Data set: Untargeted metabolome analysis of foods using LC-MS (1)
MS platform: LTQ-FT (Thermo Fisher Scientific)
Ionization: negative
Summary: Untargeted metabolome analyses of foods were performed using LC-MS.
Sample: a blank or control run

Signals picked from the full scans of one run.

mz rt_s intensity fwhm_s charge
424.931 752 6.7e2 13 -
394.579 752 6.7e2 20 -
690.521 755 1.5e3 20 -
516.976 755 1.2e3 1299 -
424.938 755 8.2e2 34 -
460.350 755 6.8e2 31 -
502.200 755 5.5e2 28 -
613.787 758 1.3e3 20 -
789.149 758 9.7e2 16 -
690.508 760 1.4e3 18 -
552.410 760 8.9e2 20 -
613.836 765 1.0e3 13 -
502.222 775 5.4e2 15 -
1104.830 778 5.3e2 25 -
690.531 780 1.6e3 33 -
552.422 780 9.5e2 17 -
1381.027 780 8.0e2 30 -
460.357 780 5.2e2 10 -
424.951 783 6.7e2 30 -
482.104 783 5.6e2 368 -
552.435 785 8.8e2 28 -
690.556 791 1.5e3 10 -
613.829 791 1.5e3 13 -
552.446 791 1.1e3 10 -
789.204 791 1.0e3 10 -
424.958 791 8.9e2 10 -
789.224 795 7.1e2 22 -
552.463 795 5.9e2 28 -
552.429 798 1.0e3 43 -
502.212 798 5.8e2 27 -
394.613 803 8.2e2 23 -
424.966 803 7.8e2 13 -
1104.891 803 5.2e2 18 -
424.972 806 6.9e2 28 -
613.820 808 1.4e3 16 -
789.189 808 1.1e3 38 -
424.955 808 7.6e2 42 -
690.546 811 1.4e3 22 -
352.854 811 1.4e3 19 -
552.440 811 8.9e2 24 -
502.220 811 5.5e2 24 -
190.928 811 5.3e2 29 -
1104.846 811 5.3e2 47 -
690.523 815 1.5e3 15 -
613.801 815 1.5e3 17 -
336.859 819 1.8e3 9 -
307.856 819 1.5e3 21 -
424.939 819 8.4e2 26 -
394.587 819 8.3e2 19 -
190.928 819 8.1e2 19 -
453.786 819 7.7e2 17 -
460.351 819 5.5e2 19 -
789.161 822 1.2e3 20 -
552.417 822 1.0e3 24 -
394.594 824 6.1e2 27 -
920.709 827 6.5e2 22 -
1381.043 829 8.0e2 39 -
613.814 834 1.6e3 31 -
690.539 834 1.5e3 23 -
789.184 834 1.1e3 20 -
552.434 834 9.4e2 15 -
394.598 834 8.4e2 18 -
460.367 834 6.0e2 41 -
789.195 839 9.1e2 15 -
424.959 839 5.6e2 18 -
690.560 842 1.5e3 18 -
424.963 842 8.2e2 59 -
690.527 850 1.4e3 14 -
789.171 852 1.1e3 22 -
394.592 852 7.2e2 17 -
424.946 852 6.6e2 12 -
552.419 857 7.3e2 22 -
613.825 862 1.1e3 13 -
690.544 862 8.2e2 19 -
920.736 862 6.0e2 24 -
613.834 870 1.2e3 26 -
613.847 870 8.9e2 21 -
690.577 870 8.2e2 28 -
552.463 870 6.3e2 23 -
424.974 870 6.2e2 24 -
394.616 870 5.6e2 19 -
552.454 873 7.0e2 13 -
394.609 873 6.4e2 56 -
613.789 878 7.5e2 8 -
690.510 878 7.3e2 13 -
552.424 878 6.1e2 23 -
394.595 880 5.5e2 13 -
690.522 886 9.9e2 20 -
613.801 886 9.2e2 29 -
613.814 891 1.3e3 18 -
690.540 891 1.3e3 15 -
789.188 891 1.0e3 10 -
1104.850 891 5.4e2 13 -
394.597 894 6.9e2 58 -
1366.981 896 6.2e2 76 -
690.564 898 6.1e2 47 -
502.220 898 5.9e2 66 -
789.201 903 1.1e3 22 -
552.441 903 9.3e2 56 -
789.174 921 1.0e3 30 -
1348.941 921 5.9e2 36 -
920.723 926 6.2e2 30 -
460.369 926 6.0e2 64 -
613.832 931 6.6e2 10 -
552.430 933 8.6e2 23 -
1381.029 933 7.9e2 20 -
690.537 938 1.6e3 31 -
552.434 938 9.1e2 29 -
920.703 938 5.7e2 31 -
1381.057 941 8.4e2 31 -
424.954 944 7.2e2 28 -
613.791 946 1.3e3 18 -
690.515 946 1.3e3 21 -
690.525 949 1.6e3 16 -
394.590 949 9.2e2 20 -
789.167 951 1.0e3 18 -
552.424 951 9.8e2 15 -
460.356 951 6.1e2 21 -
502.204 951 5.2e2 11 -
1381.010 954 7.3e2 13 -
613.811 957 1.5e3 53 -
424.952 957 7.2e2 76 -
613.770 962 1.2e3 15 -
424.920 962 6.7e2 20 -
394.569 962 6.1e2 15 -
690.493 964 1.5e3 13 -
789.138 964 1.1e3 25 -
460.338 964 5.9e2 28 -
424.933 966 5.8e2 20 -
394.584 966 5.5e2 28 -
613.783 969 1.4e3 30 -
690.504 969 1.3e3 36 -
789.148 969 9.7e2 18 -
552.406 969 8.6e2 30 -
424.928 969 8.4e2 33 -
394.577 974 7.0e2 30 -
613.791 977 1.0e3 26 -
552.414 977 6.4e2 26 -
424.937 977 5.2e2 35 -
613.773 982 6.6e2 18 -
789.180 985 8.3e2 15 -
613.819 987 9.4e2 23 -
424.942 992 8.3e2 31 -
394.588 992 7.2e2 18 -
613.799 995 1.5e3 33 -
789.166 995 1.0e3 31 -
552.419 995 9.9e2 15 -
920.685 995 6.4e2 13 -
690.516 997 1.3e3 33 -
424.936 997 8.1e2 7 -
394.584 997 7.0e2 7 -
394.595 1002 7.8e2 30 -
1104.842 1002 6.1e2 34 -
559.453 1002 5.9e2 704 -
502.209 1002 5.5e2 50 -
690.526 1005 1.5e3 53 -
613.810 1005 1.5e3 33 -
789.182 1005 1.1e3 37 -
552.429 1005 1.0e3 30 -
1381.036 1005 7.8e2 18 -
424.947 1005 7.4e2 27 -
460.357 1005 7.1e2 91 -
920.709 1005 5.9e2 48 -
690.538 1007 1.4e3 37 -
552.433 1007 8.0e2 13 -
460.364 1007 5.4e2 25 -
613.777 1012 6.7e2 15 -
552.448 1022 7.2e2 25 -
920.737 1022 5.4e2 23 -
690.563 1030 1.3e3 12 -
613.831 1030 1.2e3 20 -
789.205 1030 9.6e2 20 -
613.842 1030 6.9e2 33 -
394.605 1030 5.5e2 25 -
690.579 1030 5.3e2 10 -
690.551 1032 1.2e3 51 -
460.364 1032 5.3e2 48 -
424.948 1037 7.7e2 48 -
690.525 1040 1.4e3 24 -
1381.017 1040 7.7e2 31 -
519.590 1040 5.2e2 1119 -
1343.910 1042 5.8e2 56 -
613.797 1048 1.3e3 44 -
920.683 1048 6.2e2 33 -
690.516 1058 1.3e3 23 -
789.186 1063 1.0e3 15 -
1381.032 1063 7.6e2 20 -
1104.844 1063 5.7e2 22 -
613.777 1071 6.4e2 21 -
690.507 1073 1.4e3 38 -
613.785 1073 1.3e3 23 -
789.149 1076 1.0e3 18 -
552.409 1076 8.2e2 16 -
394.579 1076 6.9e2 23 -
690.535 1078 1.5e3 45 -
552.432 1081 9.6e2 33 -
460.358 1081 5.5e2 35 -
424.931 1083 6.9e2 23 -
613.807 1086 1.4e3 56 -
789.175 1086 1.2e3 27 -
394.595 1086 7.1e2 25 -
690.524 1098 1.5e3 23 -
613.788 1098 9.8e2 21 -
552.425 1098 9.1e2 35 -
394.590 1098 7.8e2 25 -
920.690 1098 6.5e2 23 -
613.807 1116 1.1e3 10 -
613.792 1119 1.5e3 8 -
789.161 1119 1.0e3 16 -
552.416 1119 1.0e3 16 -
394.585 1119 8.8e2 21 -
460.348 1119 5.5e2 28 -
994.815 1124 9.2e2 9 -
424.954 1124 8.5e2 61 -
394.601 1124 7.8e2 31 -
502.217 1124 6.3e2 51 -
690.544 1128 1.5e3 31 -
1104.849 1128 6.3e2 31 -
920.729 1134 6.0e2 14 -
424.963 1139 5.4e2 30 -
552.445 1142 9.4e2 48 -
394.608 1142 7.3e2 13 -
479.853 1142 5.9e2 535 -
460.371 1142 5.5e2 69 -
690.556 1144 1.2e3 24 -
552.438 1147 1.1e3 43 -
424.959 1149 8.3e2 39 -
552.451 1149 6.0e2 23 -
613.819 1152 1.5e3 43 -
789.192 1152 1.1e3 46 -
394.604 1152 8.8e2 34 -
920.721 1152 6.5e2 41 -
690.547 1154 1.5e3 20 -
1381.052 1154 8.0e2 56 -
1104.859 1157 6.0e2 25 -
690.533 1165 1.2e3 15 -
690.558 1170 1.5e3 36 -
613.835 1170 1.4e3 16 -
1381.094 1170 8.4e2 10 -
424.965 1170 7.8e2 16 -
394.611 1170 7.5e2 31 -
424.970 1170 7.4e2 13 -
460.377 1170 5.7e2 23 -
502.228 1170 5.3e2 33 -
613.841 1172 1.5e3 18 -
690.570 1172 1.5e3 20 -
789.221 1172 1.1e3 20 -
502.235 1172 5.4e2 23 -
613.828 1182 1.4e3 25 -
394.606 1185 7.6e2 46 -
1348.940 1185 5.9e2 87 -
502.221 1185 5.5e2 25 -
613.817 1190 1.4e3 31 -
690.532 1192 1.5e3 20 -
394.599 1192 6.8e2 36 -
690.545 1195 1.4e3 67 -
789.183 1195 1.1e3 15 -
394.590 1203 7.3e2 18 -
394.604 1205 6.9e2 12 -
789.166 1208 1.2e3 36 -
552.425 1208 9.3e2 19 -
1104.820 1208 5.2e2 17 -
613.808 1211 1.5e3 67 -
920.688 1211 6.5e2 23 -
502.203 1214 7.1e2 31 -
552.424 1217 1.1e3 32 -
424.947 1217 8.6e2 39 -
394.592 1217 8.3e2 23 -
460.358 1217 6.4e2 41 -
789.181 1219 9.7e2 7 -
394.598 1219 6.0e2 30 -
394.587 1224 6.7e2 31 -
613.797 1226 1.5e3 47 -
460.350 1226 5.9e2 26 -
613.816 1229 1.5e3 22 -
552.437 1229 9.2e2 21 -
502.213 1229 5.4e2 30 -
789.175 1240 1.1e3 23 -
613.786 1244 1.5e3 21 -
789.150 1244 1.1e3 32 -
424.933 1244 8.4e2 26 -
394.579 1244 7.9e2 67 -
920.672 1244 5.9e2 30 -
502.193 1244 5.5e2 40 -
552.408 1250 6.7e2 40 -
552.401 1252 1.1e3 13 -
424.926 1252 8.5e2 13 -
690.504 1255 1.4e3 26 -
394.577 1255 6.1e2 29 -
613.761 1260 1.3e3 16 -
552.387 1260 8.9e2 14 -
394.563 1260 6.9e2 16 -
424.916 1260 6.0e2 28 -
690.495 1268 1.6e3 31 -
613.775 1268 1.4e3 17 -
789.135 1268 1.2e3 38 -
1380.958 1268 7.6e2 12 -
502.182 1268 5.9e2 29 -
460.336 1268 5.4e2 29 -
552.413 1280 1.0e3 59 -
394.582 1280 7.9e2 56 -
920.690 1283 5.6e2 30 -
479.854 1283 5.4e2 405 -
690.526 1286 1.4e3 22 -
613.803 1286 1.3e3 30 -
552.422 1286 9.2e2 27 -
424.943 1286 7.4e2 30 -
394.590 1286 6.8e2 22 -
1348.941 1288 5.6e2 48 -
424.932 1291 7.8e2 23 -
460.345 1291 5.3e2 28 -
920.661 1293 6.3e2 15 -
789.137 1298 1.1e3 26 -
690.481 1298 5.6e2 18 -
613.766 1298 5.2e2 13 -
394.571 1306 7.6e2 18 -
460.331 1306 5.7e2 16 -
424.947 1314 5.7e2 20 -
690.537 1319 1.5e3 23 -
552.437 1319 9.7e2 13 -
424.951 1319 6.9e2 13 -
920.713 1319 6.9e2 13 -
460.361 1319 5.3e2 10 -
613.833 1322 6.9e2 10 -
613.798 1327 1.3e3 22 -
552.419 1327 8.4e2 39 -
424.941 1327 7.7e2 31 -
460.354 1329 6.0e2 28 -
1104.823 1329 5.7e2 33 -
1381.013 1331 7.6e2 33 -
394.589 1334 6.7e2 31 -
613.819 1336 7.8e2 39 -
690.527 1339 1.5e3 39 -
613.806 1339 1.5e3 36 -
789.169 1339 1.1e3 38 -
552.426 1339 9.6e2 44 -
690.511 1348 1.4e3 51 -
613.788 1348 1.3e3 23 -
789.152 1348 1.1e3 40 -
552.409 1348 9.4e2 23 -
424.932 1348 8.5e2 27 -
613.767 1353 1.2e3 17 -
424.923 1353 6.2e2 32 -
613.755 1353 5.3e2 17 -
394.579 1358 5.5e2 27 -
920.671 1358 5.5e2 27 -
613.791 1364 1.5e3 24 -
552.412 1364 9.1e2 27 -
394.583 1364 7.5e2 41 -
424.935 1364 7.0e2 27 -
1104.810 1364 5.6e2 39 -
502.196 1364 5.4e2 33 -
789.188 1366 5.8e2 13 -
690.524 1369 1.5e3 19 -
613.798 1369 1.5e3 10 -
394.587 1369 7.9e2 62 -
424.939 1369 7.9e2 19 -
920.680 1369 6.0e2 36 -
502.203 1369 5.2e2 27 -
1380.987 1371 7.8e2 47 -
690.493 1374 1.1e3 14 -
613.806 1377 1.2e3 14 -
613.775 1386 1.4e3 28 -
789.137 1386 1.1e3 35 -
460.334 1386 5.6e2 28 -
340.835 1388 1.3e3 14 -
460.345 1397 6.0e2 82 -
613.805 1407 1.5e3 34 -
789.170 1407 1.2e3 11 -
424.944 1407 9.3e2 22 -
460.353 1407 6.7e2 64 -
920.693 1407 5.6e2 31 -
394.611 1409 6.6e2 22 -
690.543 1412 1.4e3 26 -
552.437 1412 1.0e3 18 -
394.602 1412 7.6e2 43 -
920.719 1412 6.2e2 30 -
1348.940 1412 6.1e2 48 -
690.554 1417 1.3e3 40 -
613.827 1417 1.3e3 21 -
552.446 1417 8.1e2 25 -
424.959 1417 5.4e2 31 -
394.606 1417 5.3e2 38 -
460.369 1420 5.2e2 27 -
1104.861 1420 5.2e2 30 -
789.191 1425 1.0e3 35 -
424.953 1425 7.3e2 25 -
613.814 1428 1.3e3 17 -
424.948 1428 6.2e2 24 -
1381.025 1431 6.7e2 16 -
460.343 1441 6.3e2 63 -
690.504 1444 1.5e3 19 -
789.146 1444 1.1e3 50 -
690.488 1447 1.1e3 19 -
613.768 1447 1.0e3 11 -
424.919 1447 6.7e2 11 -
613.788 1452 1.5e3 43 -
502.193 1452 5.8e2 61 -
394.584 1455 7.2e2 35 -
690.521 1458 1.4e3 11 -
